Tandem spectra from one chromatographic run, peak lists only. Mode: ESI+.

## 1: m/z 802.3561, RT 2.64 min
strong (>30%): 213.0878 243.1068 326.1718 454.2272 477.1890 478.1906 568.2663 802.3582
medium (5-30%): 185.0945 242.1481 455.2315 459.1775 669.3246 785.3282

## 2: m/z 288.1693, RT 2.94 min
strong (>30%): 156.0829 183.0934
medium (5-30%): 128.0685 129.0733 130.0669 144.0832 145.0682 157.0877 167.0738 168.0808 169.0827 184.0945 185.1056 229.0932

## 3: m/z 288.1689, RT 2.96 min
strong (>30%): 156.0830 167.0749 168.0812 183.0923
medium (5-30%): 128.0655 129.0718 144.0838 154.0656 157.0859 169.0728 170.0852 182.0871 184.0959 229.0992

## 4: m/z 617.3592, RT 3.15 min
strong (>30%): 253.1668 617.3597
medium (5-30%): 86.1000 112.0913 115.0915 225.1234 243.1313 358.2067 371.2509 382.2014 399.2354 498.2865 516.3163 555.3535

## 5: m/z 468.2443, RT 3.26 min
strong (>30%): 129.1071 226.1189 226.1548 314.1307 331.1595
medium (5-30%): 120.0847 183.1503 185.0917 198.1227 234.1069 244.1305 332.1618 341.1776 373.2177

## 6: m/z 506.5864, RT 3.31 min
strong (>30%): 129.1050 185.0551 226.1181 226.1557 231.0603 331.1599
medium (5-30%): 86.0981 203.0674 244.1277 277.1166 304.1241 314.1353 474.2699 502.2679

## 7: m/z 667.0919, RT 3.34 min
strong (>30%): 227.0663 245.0754 316.1139 387.1500
medium (5-30%): 143.1203 159.0786 171.1155 187.0722 189.0820 215.1036 217.0840 258.1096 288.1179 317.1142

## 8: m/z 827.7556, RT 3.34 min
strong (>30%): 129.1056
medium (5-30%): 84.0863 86.1019 102.0611 159.0715 183.1509 187.0745 217.0844 226.1219 240.1372 244.1269 258.1066 308.1582 355.1604

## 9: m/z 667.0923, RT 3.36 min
strong (>30%): 227.0656 245.0744 316.1132 387.1486
medium (5-30%): 130.0528 143.1203 171.1152 187.0715 189.0858 258.1082 288.1168 317.1122 388.1548 486.2103

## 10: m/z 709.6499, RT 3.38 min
strong (>30%): 84.0863 129.1042 226.1200 240.1335
medium (5-30%): 84.0506 102.0588 185.0947 187.1463 201.0866 213.0853 216.1366 217.0885 244.1284 258.1114

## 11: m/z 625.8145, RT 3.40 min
strong (>30%): 129.1043 622.0281 623.0295
medium (5-30%): 127.0925 168.0767 183.1480 200.1131 226.1527 240.1331 244.1312 285.1190 355.1891 430.2318 624.0330

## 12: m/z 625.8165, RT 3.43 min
strong (>30%): 622.0302 623.0323
medium (5-30%): 120.0831 129.1019 240.1329 258.1432 624.0430
weak (<5%): 104.0560 136.0780 363.9050 374.1553 400.8734 406.2134 571.7249

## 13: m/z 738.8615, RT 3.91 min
strong (>30%): 244.1289
medium (5-30%): 136.0811 141.1030 169.0991 245.1338 396.1715 407.1903 524.2199 575.2859 576.2838 615.3331 622.0521 644.0042 735.1915

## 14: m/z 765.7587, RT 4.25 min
strong (>30%): 102.0605 149.0772 201.1249 229.1178 260.1057
medium (5-30%): 86.1032 129.1058 187.1457 215.1409 243.0799 373.1898 602.3526 635.7000 713.9467

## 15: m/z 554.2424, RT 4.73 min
strong (>30%): 554.2446
medium (5-30%): 148.0058 358.2090 395.2559 396.2609 413.2652 484.2448 500.2076 502.2540 520.2686 521.2720 536.2290 537.2397 538.2724

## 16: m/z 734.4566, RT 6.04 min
strong (>30%): 437.1900 438.1969
medium (5-30%): 87.0580 115.0759 135.0023 184.0737 207.0147 213.0734 307.0895 439.2036 482.9310 520.1552 644.0078
weak (<5%): 501.1942

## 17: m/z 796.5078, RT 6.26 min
strong (>30%): 104.1116 457.2314 516.3025
medium (5-30%): 128.1092 156.0785 184.0762 244.1013 325.1740 437.1483 438.1848 459.2555 474.2744 517.3116 518.3129

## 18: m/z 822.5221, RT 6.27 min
strong (>30%): 483.2464 542.3196
medium (5-30%): 146.9844 484.2452 543.3224 544.3223
weak (<5%): 86.1020 104.1119 337.2721 359.2508 445.2444 485.2503 516.2849 540.3180

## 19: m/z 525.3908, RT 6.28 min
strong (>30%): 184.0745 185.0783 186.0791 385.2706
medium (5-30%): 91.0581 119.0893 120.9675 129.0725 131.0892 143.0869 145.1036 147.1210 361.2710 386.2744

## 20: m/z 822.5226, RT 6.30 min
strong (>30%): 483.2464 542.3184 543.3260
medium (5-30%): 146.9845 184.0719 337.2716 484.2498 544.3280
weak (<5%): 104.1109 105.1143 338.2887 483.1872 485.2554 504.3168

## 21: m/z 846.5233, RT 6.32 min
strong (>30%): 507.2449 566.3213
medium (5-30%): 86.1027 136.0758 146.9855 184.0715 361.2705 508.2480 509.2466 542.3177 567.3232 568.3189 807.9949
weak (<5%): 483.2597

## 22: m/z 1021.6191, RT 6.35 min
strong (>30%): 520.3378 521.3408
medium (5-30%): 104.1100 184.0740 524.2728 542.3195 543.3236 544.3334 546.2567 548.2705
weak (<5%): 504.3107 522.2684 522.3444 545.3417

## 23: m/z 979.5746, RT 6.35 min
strong (>30%): 478.2892 502.2901
medium (5-30%): 337.2733 338.2741 361.2718 460.2794 479.2925 482.3241 484.2838 485.2772 500.2739 503.2938 504.3005 542.3160

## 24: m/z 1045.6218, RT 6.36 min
strong (>30%): 520.3372 521.3411
medium (5-30%): 184.0743 522.3433 542.3195
weak (<5%): 104.1112 502.3229 523.3488 543.3235 544.3365 545.3386 548.2720 1041.6801 1042.6827

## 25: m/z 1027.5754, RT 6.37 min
strong (>30%): 184.0756 502.2890 520.3387 521.3412 522.3396 526.2925 542.3220
medium (5-30%): 104.1100 385.2752 484.2787 503.3032 508.2765 527.2922 528.2921

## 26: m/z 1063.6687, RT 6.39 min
strong (>30%): 520.3372 542.3195 544.3369 1063.6716
medium (5-30%): 104.1110 184.0741 521.3405 543.3237 545.3408 1061.6554
weak (<5%): 483.2456 522.3398 546.3438 566.3187

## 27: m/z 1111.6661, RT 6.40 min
strong (>30%): 542.3178 544.3366 566.3192 568.3367 569.3394 590.3212 1111.6704
medium (5-30%): 104.1110 184.0729 543.3224 545.3399 567.3261 591.3236 1109.6517

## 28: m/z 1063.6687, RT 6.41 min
strong (>30%): 520.3368 542.3193 544.3373 545.3397 1063.6696
medium (5-30%): 104.1112 184.0747 521.3416 534.3519 543.3221 546.3405 566.3209 590.3155 1061.6561

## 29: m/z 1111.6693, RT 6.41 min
strong (>30%): 104.1113 542.3172 544.3375 566.3192 568.3378 590.3193 1111.6707
medium (5-30%): 184.0728 543.3235 545.3413 567.3229 569.3407 591.3276 1109.6345

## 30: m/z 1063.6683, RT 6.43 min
strong (>30%): 104.1108 520.3359 542.3203 543.3240 544.3344
medium (5-30%): 184.0739 483.2465 521.3404 545.3393 1061.6508 1063.6748
weak (<5%): 546.3408 590.3198 623.4344

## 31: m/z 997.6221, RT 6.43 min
strong (>30%): 520.3383 542.3162 544.3431
medium (5-30%): 104.1111 184.0750 313.2790 502.3296 521.3397 522.3448 543.3226 545.3463 566.3218 590.3230
weak (<5%): 542.2534

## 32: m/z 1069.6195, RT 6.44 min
strong (>30%): 520.3373 542.3173 544.3385 566.3213 568.3362
medium (5-30%): 104.1120 483.2464 502.2805 521.3334 543.3199 545.3340 546.3353 567.3265 1065.6655

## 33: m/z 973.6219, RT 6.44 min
strong (>30%): 520.3373 521.3401 542.3188
medium (5-30%): 104.1117 184.0774 502.3292 522.3462 543.3160 566.3164 567.3173 590.3135
weak (<5%): 136.1193 483.2519 731.4218

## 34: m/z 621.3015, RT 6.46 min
strong (>30%): 129.0625 133.1058 155.0112 184.0742 203.1802 243.2172 261.0383 269.2258 269.9312 287.2357 361.2602 415.9808 477.9916 540.0026

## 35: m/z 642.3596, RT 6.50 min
strong (>30%): 188.0923 339.2871
medium (5-30%): 134.0612 140.0735 152.0765 170.0838 206.1037 220.0318 283.0187 294.0555 294.0775 340.2930 558.3145 559.3275

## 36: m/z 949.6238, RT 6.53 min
strong (>30%): 184.0745 496.3383 497.3414
medium (5-30%): 185.0787 476.2702 498.2547 498.3483 499.2595 518.3264
weak (<5%): 104.1115 454.2893 478.3192 520.3398 542.3218

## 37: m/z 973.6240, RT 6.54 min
strong (>30%): 518.3189 520.3376
medium (5-30%): 104.1102 184.0722 459.2437 476.2740 496.3389 519.3207 521.3441 522.3427 542.3163
weak (<5%): 313.2799 498.2638 568.3368

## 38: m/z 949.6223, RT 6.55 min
strong (>30%): 496.3387
medium (5-30%): 104.1119 184.0748 497.3413 518.3189
weak (<5%): 185.0782 478.3241 479.3271 496.2711 498.2600 498.3408 519.3369

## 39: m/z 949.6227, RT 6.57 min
strong (>30%): 496.3373
medium (5-30%): 104.1104 184.0754 497.3426
weak (<5%): 478.3253 479.3281 498.3513

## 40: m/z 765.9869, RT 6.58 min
strong (>30%): 518.3193
medium (5-30%): 104.1110 459.2474 519.3217
weak (<5%): 105.1140 184.0761 459.1921 460.2478 496.3370 497.3344 510.3526 518.2500 520.3225 763.4838

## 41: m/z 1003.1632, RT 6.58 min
strong (>30%): 496.3376 991.6724
medium (5-30%): 104.1122 497.3388 498.3442 518.3205 992.6724 993.6828
weak (<5%): 184.0753 499.3422 519.3210 520.3214 546.3535 599.4344

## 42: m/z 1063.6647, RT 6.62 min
strong (>30%): 496.3379 518.3193 568.3374
medium (5-30%): 104.1096 184.0728 459.2419 497.3385 519.3249 520.3296 544.3382 566.3193 569.3465 570.3488 1063.6711

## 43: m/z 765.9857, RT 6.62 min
strong (>30%): 518.3231 519.3237
medium (5-30%): 104.1099 184.0744 460.2561 496.3378 520.3291
weak (<5%): 185.0683 257.1328 459.2482 491.2984 523.3566 568.3391 630.3500

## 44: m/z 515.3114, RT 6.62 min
strong (>30%): 104.1110 459.2471
medium (5-30%): 146.9842 313.2727 460.2498
weak (<5%): 86.1009 478.3271

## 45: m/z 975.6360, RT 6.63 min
strong (>30%): 496.3415 518.3209 519.3237
medium (5-30%): 104.1100 184.0748 459.2487 497.2998 497.3469 498.3423 520.3334 522.3507 523.3506
weak (<5%): 496.2384 524.3564

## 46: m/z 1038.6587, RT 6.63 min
strong (>30%): 496.3365 518.3196
medium (5-30%): 104.1142 297.1014 454.2903 497.3381 519.2355 519.3267 520.3214 544.3262 545.3494 546.3521 1013.6544
weak (<5%): 568.3652

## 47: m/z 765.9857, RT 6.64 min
strong (>30%): 518.3186 519.3247
medium (5-30%): 104.1117 184.0741 459.2490 496.3403 522.3517
weak (<5%): 161.1398 460.2502 478.3233 485.2708 497.3398 520.3310 544.3353

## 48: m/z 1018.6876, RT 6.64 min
strong (>30%): 184.0744 496.3385 518.3197 519.3244 522.3537
medium (5-30%): 104.1107 459.2483 460.2483 497.3415 520.3333 523.3571 1014.6600 1015.6693 1018.6884

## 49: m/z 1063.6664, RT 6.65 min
strong (>30%): 104.1112 496.3367 518.3191
medium (5-30%): 184.0751 459.2396 497.3401 519.3206 520.3258 544.3354 545.3464 566.3225 568.3364 569.3459 1063.6641

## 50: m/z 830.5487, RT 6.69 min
strong (>30%): 459.2455 518.3192
medium (5-30%): 104.1103 460.2493 519.3218
weak (<5%): 105.1155 169.1319 497.3405 502.3013 518.2120 518.3989 519.2418 520.3301 524.2812

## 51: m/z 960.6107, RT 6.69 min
strong (>30%): 339.2862 480.3072
medium (5-30%): 340.2936 462.2955 463.2987 481.3113 482.3128
weak (<5%): 104.1144 216.0616 419.2555 459.2452 464.2992 481.2500 518.3168

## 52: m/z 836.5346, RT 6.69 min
strong (>30%): 459.2455 518.3185 519.3230
medium (5-30%): 104.1115 184.0719 460.2576 461.2435 518.2315 520.3255 524.2706
weak (<5%): 355.2253 480.2925 498.2707 804.3333

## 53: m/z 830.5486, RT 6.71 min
strong (>30%): 459.2472 518.3176 519.3220
medium (5-30%): 104.1104 184.0719 339.2906 460.2522 485.2630 520.3234 544.3429 545.3348
weak (<5%): 167.1170 522.3615 720.4152

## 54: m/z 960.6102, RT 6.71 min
strong (>30%): 339.2945 462.2879 480.3090 481.3073 522.3544 523.3555 544.3342
medium (5-30%): 184.0705 340.2947 463.3023 482.3135 485.2590 518.3092 545.3339

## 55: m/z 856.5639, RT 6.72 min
strong (>30%): 544.3339
medium (5-30%): 104.1099 485.2574 486.2651 518.3184 545.3356
weak (<5%): 106.1155 114.0936 159.1164 184.0711 260.1837 459.2397 544.2675 573.3170

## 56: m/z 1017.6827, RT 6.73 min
strong (>30%): 496.3370 522.3528 523.3595 1017.6871
medium (5-30%): 104.1109 184.0751 337.2638 497.3420 498.3384 504.3365 544.3314
weak (<5%): 518.3289 524.3542 545.3478

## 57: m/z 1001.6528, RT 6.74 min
strong (>30%): 522.3539
medium (5-30%): 104.1097 184.0734 523.3561 544.3302
weak (<5%): 105.1120 482.3734 485.2675 496.3351 504.3556 518.3099 524.3600 545.3423 546.3550

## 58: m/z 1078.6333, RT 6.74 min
strong (>30%): 522.3531 523.3553
medium (5-30%): 104.1121 184.0728 524.3639 544.3354 545.3434
weak (<5%): 105.1147 185.0806 485.2556 504.3396 518.3111 560.3113 568.3209

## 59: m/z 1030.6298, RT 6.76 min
strong (>30%): 104.1124 522.3524 523.3560 544.3355
medium (5-30%): 184.0740 480.3004 518.3268 519.3267 524.3570 545.3412
weak (<5%): 504.3381 524.2700 532.3329 693.9924

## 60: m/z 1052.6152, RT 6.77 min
strong (>30%): 522.3514 544.3351 545.3391
medium (5-30%): 104.1104 184.0787 462.3003 480.3174 485.2621 496.3340 518.3102 523.3506 546.3378 572.3593
weak (<5%): 636.3121

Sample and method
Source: Mus musculus
Mass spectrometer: maXis 4G
Material: ileum
Treatment: glycocholic acid gavage
Extract: methanol-water (7:3)
Data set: Bile acids gavage experiment
